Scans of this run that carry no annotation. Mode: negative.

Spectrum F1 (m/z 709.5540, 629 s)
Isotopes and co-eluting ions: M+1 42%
60.940[5%]
78.958[5%]
241.218[41%]
288.293[100%]

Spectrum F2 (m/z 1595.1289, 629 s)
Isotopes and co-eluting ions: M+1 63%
140.011[24%]
152.997[14%]
196.037[12%]
283.243[63%]
284.246[14%]
327.233[100%]
328.236[26%]
432.289[19%]
450.300[40%]
451.300[16%]
487.361[10%]
711.380[22%]
711.514[19%]
760.532[23%]
761.536[14%]
1104.417[11%]

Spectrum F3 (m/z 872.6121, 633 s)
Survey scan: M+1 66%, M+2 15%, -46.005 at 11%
60.940[5%]
60.943[9%]
78.958[13%]
241.012[5%]
255.233[100%]
303.232[7%]
304.239[7%]
349.275[43%]

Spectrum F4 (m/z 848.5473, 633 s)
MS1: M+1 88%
60.937[9%]
78.958[30%]
96.969[4%]
152.995[53%]
297.280[100%]
327.234[10%]
433.275[21%]
451.285[12%]
702.606[7%]

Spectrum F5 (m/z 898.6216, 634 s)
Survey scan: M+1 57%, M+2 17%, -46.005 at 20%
78.958[5%]
168.042[4%]
281.249[100%]
349.275[41%]
702.104[6%]

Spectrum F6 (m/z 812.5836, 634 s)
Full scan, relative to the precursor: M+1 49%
78.958[12%]
152.996[7%]
168.043[5%]
255.233[100%]
283.265[4%]
349.275[48%]

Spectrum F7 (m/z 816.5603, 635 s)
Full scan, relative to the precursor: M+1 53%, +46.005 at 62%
59.013[10%]
60.941[23%]
78.958[25%]
140.011[15%]
267.234[35%]
269.250[21%]
279.232[58%]
281.248[50%]
283.243[25%]
307.263[13%]
309.281[100%]
327.232[45%]
329.249[12%]
555.226[8%]
558.882[10%]
701.923[14%]
702.045[9%]

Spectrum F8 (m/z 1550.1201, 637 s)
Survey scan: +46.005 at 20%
140.011[7%]
170.197[5%]
196.038[11%]
224.327[5%]
229.195[8%]
255.233[9%]
281.248[9%]
283.268[100%]
309.280[8%]
327.192[6%]
327.233[95%]
480.309[16%]
503.525[5%]
512.415[5%]
518.801[5%]
702.081[6%]
790.542[19%]
807.685[6%]

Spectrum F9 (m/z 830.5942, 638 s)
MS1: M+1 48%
60.947[6%]
281.249[100%]
709.300[6%]
709.440[5%]

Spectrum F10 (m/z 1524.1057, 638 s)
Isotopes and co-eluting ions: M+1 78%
109.240[4%]
121.399[4%]
135.455[4%]
140.011[10%]
196.038[10%]
215.842[4%]
281.249[5%]
283.268[100%]
284.359[4%]
300.691[4%]
301.710[12%]
327.193[6%]
327.234[85%]
454.628[4%]
480.311[15%]
709.720[15%]
790.539[25%]

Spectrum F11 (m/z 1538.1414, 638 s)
168.042[4%]
255.233[100%]
281.249[45%]
718.541[11%]
744.554[13%]

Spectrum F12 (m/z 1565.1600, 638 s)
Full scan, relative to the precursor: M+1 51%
168.043[4%]
255.206[4%]
255.233[73%]
256.237[18%]
281.249[100%]
282.252[24%]
710.288[5%]
744.551[14%]
745.555[15%]

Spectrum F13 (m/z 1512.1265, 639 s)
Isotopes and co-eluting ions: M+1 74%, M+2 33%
255.233[100%]
711.141[6%]
718.540[17%]

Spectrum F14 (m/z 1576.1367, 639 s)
114.163[6%]
140.012[14%]
196.038[12%]
229.196[8%]
255.231[12%]
281.246[9%]
283.237[26%]
283.263[77%]
295.243[4%]
301.652[13%]
309.280[33%]
320.119[5%]
327.233[100%]
480.310[14%]
503.214[6%]
711.121[14%]
790.543[31%]
816.557[5%]

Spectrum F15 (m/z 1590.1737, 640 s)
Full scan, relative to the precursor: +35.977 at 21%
255.233[28%]
281.249[100%]
711.724[6%]
744.564[7%]
770.575[10%]

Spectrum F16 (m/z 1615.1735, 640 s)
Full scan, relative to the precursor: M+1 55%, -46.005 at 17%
168.043[7%]
218.968[16%]
224.070[6%]
255.233[79%]
256.237[22%]
259.243[5%]
281.216[6%]
281.249[100%]
282.252[22%]
283.265[59%]
284.266[16%]
303.233[62%]
304.237[20%]
508.345[5%]
744.560[17%]
745.565[15%]
794.582[13%]
795.588[12%]

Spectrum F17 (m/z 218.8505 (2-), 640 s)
60.947[100%]
70.538[37%]
107.392[31%]
174.989[70%]
178.992[51%]
198.982[34%]
199.000[42%]
236.789[40%]

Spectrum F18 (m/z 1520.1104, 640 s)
140.011[7%]
196.037[10%]
229.196[6%]
253.253[7%]
279.232[5%]
283.241[38%]
327.193[7%]
327.233[100%]
432.289[11%]
450.300[26%]
552.576[4%]
636.932[4%]
699.487[5%]
709.762[8%]
709.903[7%]
760.532[32%]
942.315[4%]

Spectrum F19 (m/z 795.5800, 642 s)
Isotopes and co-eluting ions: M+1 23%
59.013[8%]
60.900[14%]
61.987[10%]
78.958[19%]
168.043[17%]
215.114[70%]
255.234[14%]
259.247[6%]
281.250[13%]
282.254[7%]
283.265[76%]
284.268[47%]
301.704[11%]
303.233[100%]
304.237[81%]
352.090[5%]
619.814[5%]
642.825[5%]

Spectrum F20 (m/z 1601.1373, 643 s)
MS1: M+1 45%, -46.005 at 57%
140.012[15%]
178.841[5%]
196.038[8%]
229.194[7%]
281.247[14%]
282.251[8%]
283.268[100%]
284.270[25%]
301.653[13%]
327.234[68%]
328.236[26%]
480.311[12%]
710.941[12%]
790.543[17%]
791.553[15%]

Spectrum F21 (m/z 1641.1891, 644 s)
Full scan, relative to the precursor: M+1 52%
142.619[8%]
186.611[7%]
255.231[30%]
281.250[100%]
282.250[20%]
283.266[32%]
298.036[7%]
301.719[10%]
301.735[11%]
303.231[23%]
319.081[8%]
329.247[28%]
330.249[9%]
547.581[7%]
575.394[8%]
745.556[8%]
794.592[10%]
820.592[11%]

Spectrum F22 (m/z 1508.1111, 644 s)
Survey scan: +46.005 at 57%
140.011[7%]
196.038[7%]
203.181[4%]
257.228[19%]
267.270[5%]
281.248[6%]
283.264[5%]
301.218[100%]
301.655[9%]
327.231[6%]
329.248[4%]
446.304[10%]
464.316[28%]
709.508[9%]
748.526[21%]

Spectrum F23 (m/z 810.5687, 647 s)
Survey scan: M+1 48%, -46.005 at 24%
60.941[5%]
78.958[9%]
140.012[7%]
152.995[8%]
281.249[44%]
283.265[16%]
349.275[100%]

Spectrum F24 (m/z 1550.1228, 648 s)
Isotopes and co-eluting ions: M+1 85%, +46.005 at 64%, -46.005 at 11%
111.668[11%]
137.668[11%]
140.012[18%]
196.038[20%]
205.046[10%]
206.309[9%]
241.630[9%]
255.230[11%]
277.371[9%]
281.249[22%]
283.262[100%]
303.231[12%]
327.233[94%]
329.251[16%]
480.310[16%]
701.854[12%]
709.802[13%]
790.545[21%]

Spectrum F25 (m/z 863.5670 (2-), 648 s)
153.650[29%]
213.014[37%]
241.011[29%]
281.247[47%]
283.261[36%]
435.020[56%]
479.768[31%]
650.046[43%]
863.565[100%]

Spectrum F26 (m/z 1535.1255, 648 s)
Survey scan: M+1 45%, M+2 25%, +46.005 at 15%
140.012[18%]
168.043[16%]
196.039[21%]
255.233[14%]
257.228[13%]
281.248[15%]
285.259[37%]
301.218[81%]
302.219[24%]
329.250[100%]
330.253[34%]
418.271[13%]
436.280[24%]
464.315[19%]
709.679[23%]
715.586[28%]
748.540[22%]
749.537[17%]

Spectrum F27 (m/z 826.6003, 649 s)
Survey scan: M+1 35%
60.949[12%]
78.958[17%]
168.042[15%]
185.829[6%]
194.225[6%]
269.248[42%]
303.234[100%]
349.275[34%]
395.268[7%]
480.344[10%]
710.191[18%]
710.320[11%]
751.134[7%]

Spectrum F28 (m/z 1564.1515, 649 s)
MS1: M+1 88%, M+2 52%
117.563[4%]
140.012[6%]
168.043[10%]
255.205[7%]
255.233[89%]
269.249[40%]
279.233[36%]
281.249[100%]
283.262[18%]
285.257[11%]
301.213[8%]
301.710[12%]
329.249[46%]
710.372[17%]
744.558[23%]
770.580[7%]
778.540[10%]
1282.805[6%]

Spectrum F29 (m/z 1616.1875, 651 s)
279.234[100%]
281.249[9%]
283.265[37%]
711.040[4%]
770.571[23%]

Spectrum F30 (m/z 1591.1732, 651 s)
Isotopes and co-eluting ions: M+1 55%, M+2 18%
168.042[8%]
255.233[55%]
256.234[12%]
279.234[88%]
280.238[30%]
281.249[100%]
282.252[28%]
283.265[41%]
284.265[8%]
297.277[9%]
327.229[5%]
702.043[6%]
744.554[18%]
745.561[12%]
770.578[11%]
771.570[15%]

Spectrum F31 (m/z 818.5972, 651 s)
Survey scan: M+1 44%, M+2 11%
60.942[10%]
78.958[8%]
179.784[4%]
241.220[6%]
269.249[68%]
281.249[100%]
283.268[5%]
301.705[7%]
309.282[13%]
329.249[9%]
758.565[7%]

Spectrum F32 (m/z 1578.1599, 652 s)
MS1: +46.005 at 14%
140.011[13%]
196.038[11%]
255.234[32%]
269.249[42%]
279.234[48%]
281.248[24%]
283.265[100%]
303.233[65%]
309.278[11%]
327.231[10%]
329.249[57%]
349.273[6%]
480.309[7%]
710.854[21%]
732.554[8%]
770.574[12%]
792.564[18%]
1032.700[6%]

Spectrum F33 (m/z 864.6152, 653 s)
60.939[49%]
60.942[100%]
83.919[43%]
213.014[54%]
327.234[61%]
328.203[46%]
507.099[52%]
542.727[45%]
701.415[75%]
701.536[52%]
738.930[46%]
763.090[49%]

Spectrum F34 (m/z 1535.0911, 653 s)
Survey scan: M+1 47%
140.011[9%]
196.038[9%]
259.243[9%]
281.248[4%]
283.265[83%]
284.269[19%]
301.708[17%]
303.198[6%]
303.233[100%]
304.236[26%]
329.246[7%]
480.312[6%]
709.832[6%]
709.949[8%]
766.542[8%]
767.551[10%]
804.489[4%]

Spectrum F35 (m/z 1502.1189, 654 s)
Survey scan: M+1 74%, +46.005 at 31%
140.011[6%]
255.233[41%]
281.249[100%]
283.263[4%]
301.649[4%]
303.233[4%]
716.532[11%]

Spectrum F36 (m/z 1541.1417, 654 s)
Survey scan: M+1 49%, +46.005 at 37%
140.011[9%]
196.038[7%]
255.232[8%]
259.243[7%]
283.265[83%]
284.268[21%]
303.233[100%]
304.237[28%]
329.246[13%]
480.308[6%]
709.744[14%]
766.543[7%]
767.549[11%]

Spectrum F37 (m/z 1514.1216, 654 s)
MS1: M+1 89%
140.011[6%]
196.038[4%]
259.245[11%]
283.265[73%]
303.234[100%]
480.311[8%]
766.543[16%]

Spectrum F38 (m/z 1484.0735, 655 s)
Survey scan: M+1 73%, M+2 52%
140.011[8%]
196.039[5%]
255.234[45%]
259.242[7%]
281.216[6%]
281.249[90%]
283.265[60%]
303.233[100%]
480.310[8%]
696.543[4%]
709.850[14%]
716.528[10%]
766.548[8%]

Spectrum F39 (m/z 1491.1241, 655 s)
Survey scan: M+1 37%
253.217[5%]
255.233[37%]
256.236[9%]
281.249[100%]
282.253[28%]
716.530[5%]
717.535[6%]

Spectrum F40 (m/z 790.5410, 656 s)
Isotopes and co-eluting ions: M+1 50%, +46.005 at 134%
59.013[8%]
60.941[20%]
71.918[9%]
78.958[24%]
140.011[13%]
196.037[8%]
210.079[7%]
229.196[8%]
283.269[100%]
327.234[65%]
428.163[8%]
490.724[9%]

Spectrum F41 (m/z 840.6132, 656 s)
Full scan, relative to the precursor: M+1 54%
60.941[12%]
78.958[16%]
150.980[7%]
152.995[14%]
168.042[8%]
283.266[14%]
284.268[8%]
331.265[100%]
466.330[8%]
702.037[9%]
780.598[9%]

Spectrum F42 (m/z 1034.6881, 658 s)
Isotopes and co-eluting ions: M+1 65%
73.930[10%]
78.958[22%]
168.043[26%]
183.137[9%]
188.960[10%]
201.994[9%]
215.105[100%]
215.131[35%]
224.070[13%]
283.244[51%]
327.234[99%]
439.360[70%]
727.673[10%]
840.469[10%]

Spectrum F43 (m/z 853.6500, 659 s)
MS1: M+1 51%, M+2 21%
60.942[23%]
78.958[100%]
98.983[8%]
168.042[71%]
213.014[9%]
420.819[7%]
464.322[8%]
793.624[49%]

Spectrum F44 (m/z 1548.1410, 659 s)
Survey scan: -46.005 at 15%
140.012[17%]
170.200[5%]
196.036[7%]
199.188[5%]
228.883[6%]
241.142[6%]
267.270[9%]
283.242[40%]
327.193[7%]
327.233[100%]
446.303[13%]
464.315[36%]
616.206[6%]
702.147[6%]
774.549[31%]

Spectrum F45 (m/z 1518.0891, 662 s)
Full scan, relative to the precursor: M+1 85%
140.012[6%]
196.038[5%]
279.233[100%]
280.237[19%]
281.246[6%]
283.268[31%]
284.267[7%]
327.233[30%]
446.304[4%]
464.315[11%]
709.610[9%]
742.544[9%]
774.556[8%]

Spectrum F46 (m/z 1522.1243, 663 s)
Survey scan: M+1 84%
112.448[6%]
140.011[8%]
196.038[12%]
267.266[10%]
279.233[8%]
283.243[38%]
327.191[9%]
327.233[100%]
446.302[14%]
464.318[35%]
701.526[14%]
774.549[27%]
1064.522[7%]

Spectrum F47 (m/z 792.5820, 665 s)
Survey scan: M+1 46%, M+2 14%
60.942[12%]
78.958[10%]
152.996[5%]
224.070[7%]
243.851[5%]
255.233[100%]
269.249[67%]
283.265[16%]
329.248[13%]
451.828[6%]
701.399[9%]
732.554[6%]

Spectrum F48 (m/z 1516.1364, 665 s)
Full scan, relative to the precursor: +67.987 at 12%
140.012[4%]
279.233[100%]
281.247[5%]
283.265[38%]
480.309[4%]
742.539[12%]

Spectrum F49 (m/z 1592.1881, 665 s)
255.232[6%]
267.231[8%]
269.249[45%]
281.249[100%]
283.265[10%]
295.262[7%]
355.263[6%]
710.915[7%]
758.573[28%]

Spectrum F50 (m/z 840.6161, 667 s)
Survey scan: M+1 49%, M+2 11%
60.941[13%]
78.958[10%]
125.021[7%]
152.995[12%]
168.095[6%]
200.846[7%]
259.245[8%]
283.266[13%]
284.269[13%]
303.233[100%]
494.366[9%]
702.931[16%]

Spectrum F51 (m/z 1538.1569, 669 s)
140.011[10%]
196.038[6%]
255.231[19%]
269.249[6%]
279.232[8%]
281.249[31%]
283.265[100%]
285.259[27%]
327.231[12%]
329.249[97%]
330.252[6%]
348.835[5%]
480.308[11%]
709.946[16%]
758.576[5%]
792.561[24%]
872.242[5%]
1392.192[5%]

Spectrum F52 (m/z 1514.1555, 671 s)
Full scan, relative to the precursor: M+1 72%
140.012[5%]
283.266[23%]
284.266[7%]
301.658[7%]
305.249[25%]
329.245[9%]
330.250[7%]
349.275[100%]
436.285[6%]
768.559[11%]

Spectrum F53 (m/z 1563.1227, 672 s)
140.011[15%]
141.467[9%]
152.995[12%]
209.787[10%]
281.246[28%]
283.265[100%]
284.265[24%]
285.258[22%]
305.247[46%]
329.249[81%]
330.250[22%]
349.275[99%]
350.276[28%]
374.417[9%]
398.255[10%]
710.099[19%]
710.236[17%]
797.039[10%]

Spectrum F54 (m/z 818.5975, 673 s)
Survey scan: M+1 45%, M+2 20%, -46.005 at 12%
60.942[19%]
78.958[14%]
105.008[9%]
255.233[70%]
267.234[31%]
269.250[50%]
281.249[100%]
283.266[13%]
295.266[54%]
303.235[9%]
309.282[22%]
329.250[20%]
758.571[16%]

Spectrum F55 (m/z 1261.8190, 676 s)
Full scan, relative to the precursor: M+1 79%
87.008[53%]
100.040[8%]
101.024[5%]
112.040[4%]
113.024[10%]
119.034[5%]
126.056[13%]
138.056[6%]
142.051[15%]
150.055[4%]
168.066[5%]
170.046[6%]
290.089[100%]
301.711[7%]
1057.939[4%]
1261.828[12%]

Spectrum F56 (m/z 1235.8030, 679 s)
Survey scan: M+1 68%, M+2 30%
87.008[52%]
89.024[4%]
98.060[4%]
100.040[5%]
101.024[6%]
113.023[11%]
126.055[13%]
138.055[7%]
142.050[9%]
152.995[6%]
154.050[5%]
168.067[5%]
170.045[5%]
290.089[100%]
702.065[5%]
1235.806[9%]

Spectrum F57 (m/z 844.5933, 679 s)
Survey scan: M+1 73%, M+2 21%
60.944[26%]
78.958[12%]
140.011[17%]
279.233[13%]
281.249[23%]
283.244[35%]
307.265[12%]
327.233[55%]
329.250[13%]
337.312[100%]
702.261[10%]
702.382[16%]
813.839[10%]

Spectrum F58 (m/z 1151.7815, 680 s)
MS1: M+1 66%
85.028[5%]
87.008[56%]
89.024[10%]
97.029[4%]
110.024[7%]
113.024[9%]
116.035[22%]
142.050[8%]
154.051[8%]
158.045[27%]
170.045[4%]
306.084[100%]
363.288[5%]
424.379[8%]
678.395[4%]
704.188[10%]

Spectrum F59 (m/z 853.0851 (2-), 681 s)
152.995[2%]
168.042[2%]
255.230[1%]
281.248[1%]
283.263[1%]
297.277[3%]
298.280[1%]
301.658[1%]
329.245[1%]
435.019[1%]
561.044[1%]
580.048[1%]
702.032[1%]
765.544[1%]
766.557[1%]
793.635[4%]
853.089[100%]
1623.313[1%]

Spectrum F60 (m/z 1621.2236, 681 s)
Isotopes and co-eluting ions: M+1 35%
168.041[11%]
255.206[7%]
255.233[83%]
256.235[19%]
281.249[100%]
282.254[29%]
283.265[53%]
284.266[12%]
309.280[69%]
310.281[15%]
397.655[6%]
772.593[30%]
773.591[26%]
861.457[6%]

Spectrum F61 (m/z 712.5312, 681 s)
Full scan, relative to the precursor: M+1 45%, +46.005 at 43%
60.940[4%]
78.958[5%]
140.011[4%]
265.218[100%]
464.314[6%]

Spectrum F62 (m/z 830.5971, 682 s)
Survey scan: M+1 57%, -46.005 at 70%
60.943[26%]
78.958[100%]
89.024[10%]
168.043[70%]
169.047[9%]
279.233[88%]
281.248[92%]
283.265[47%]
327.834[8%]
701.594[15%]
770.622[39%]

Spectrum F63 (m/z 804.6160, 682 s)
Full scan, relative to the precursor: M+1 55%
60.950[6%]
78.958[6%]
168.043[6%]
255.233[22%]
281.249[100%]
710.797[9%]
744.602[7%]

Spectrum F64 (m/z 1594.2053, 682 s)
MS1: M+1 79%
255.205[5%]
255.233[100%]
281.249[78%]
282.253[6%]
283.265[61%]
301.705[6%]
309.283[21%]
508.339[5%]
701.769[4%]
701.886[7%]
746.574[18%]
772.586[20%]

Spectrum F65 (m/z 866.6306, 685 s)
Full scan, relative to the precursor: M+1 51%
60.942[35%]
65.928[10%]
78.958[16%]
265.941[9%]
285.260[23%]
329.249[100%]
426.048[11%]
494.363[15%]
495.488[12%]
701.441[14%]

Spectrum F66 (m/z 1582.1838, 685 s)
140.011[6%]
196.037[5%]
281.247[7%]
283.265[67%]
287.272[5%]
301.711[5%]
331.265[100%]
349.277[5%]
480.310[6%]
710.752[8%]
794.575[19%]

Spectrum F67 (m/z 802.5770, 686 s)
59.013[100%]
60.944[16%]
65.073[7%]
71.013[39%]
78.958[20%]
89.023[79%]
101.023[30%]
113.023[19%]
119.034[17%]
161.045[8%]
179.055[10%]
281.249[26%]
281.284[16%]
301.709[16%]
355.265[48%]
382.333[37%]
464.314[12%]
702.204[12%]

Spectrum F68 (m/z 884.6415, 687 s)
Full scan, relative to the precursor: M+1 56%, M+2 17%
78.958[9%]
96.959[46%]
97.011[57%]
144.045[11%]
152.996[11%]
279.233[100%]
281.249[83%]
307.265[38%]
309.281[24%]
325.949[11%]
335.296[38%]
337.312[32%]
511.757[11%]
701.919[20%]

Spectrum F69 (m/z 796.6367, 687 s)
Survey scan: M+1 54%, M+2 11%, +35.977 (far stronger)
59.013[46%]
60.940[7%]
71.013[13%]
78.958[100%]
89.023[33%]
101.023[10%]
113.024[10%]
119.034[9%]
168.043[60%]
255.233[15%]
283.265[14%]
284.269[8%]
331.264[4%]
332.266[10%]
333.273[7%]
616.566[5%]
701.683[7%]
796.641[35%]

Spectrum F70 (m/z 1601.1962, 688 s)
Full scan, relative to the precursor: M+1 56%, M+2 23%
140.011[4%]
283.265[37%]
284.269[9%]
301.657[5%]
349.275[100%]
350.279[31%]
812.586[7%]
813.586[8%]

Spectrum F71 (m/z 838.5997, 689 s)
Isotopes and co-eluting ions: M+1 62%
60.941[8%]
78.958[23%]
140.010[6%]
152.995[24%]
283.264[45%]
284.268[7%]
309.280[39%]
331.267[9%]
349.275[100%]
419.255[10%]
622.910[5%]
633.593[4%]
702.221[7%]
776.050[5%]

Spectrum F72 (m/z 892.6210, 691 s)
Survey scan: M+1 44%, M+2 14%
94.994[5%]
95.952[7%]
96.959[54%]
102.058[5%]
246.183[7%]
248.077[5%]
301.704[14%]
701.551[10%]
892.620[100%]

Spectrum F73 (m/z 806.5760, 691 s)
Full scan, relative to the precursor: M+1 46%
59.013[12%]
60.941[16%]
60.945[10%]
75.985[7%]
78.958[16%]
140.011[11%]
168.044[8%]
182.910[10%]
255.233[100%]
281.250[10%]
282.254[11%]
283.265[44%]
285.261[21%]
297.280[58%]
329.250[72%]
378.328[8%]
501.061[7%]
701.364[11%]

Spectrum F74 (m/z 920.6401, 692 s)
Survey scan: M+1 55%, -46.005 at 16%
78.958[17%]
229.194[10%]
271.207[10%]
283.244[36%]
325.311[100%]
327.233[56%]
483.559[11%]
704.174[21%]
836.612[10%]

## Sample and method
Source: Danio rerio
Acquired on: Thermo Q Exactive HF-X Orbitrap
Time: 4 weeks
Genotype: tango2 mutant
Method: reversed phase C18, positive/negative switching, lipidomics
Material: muscle
Sample: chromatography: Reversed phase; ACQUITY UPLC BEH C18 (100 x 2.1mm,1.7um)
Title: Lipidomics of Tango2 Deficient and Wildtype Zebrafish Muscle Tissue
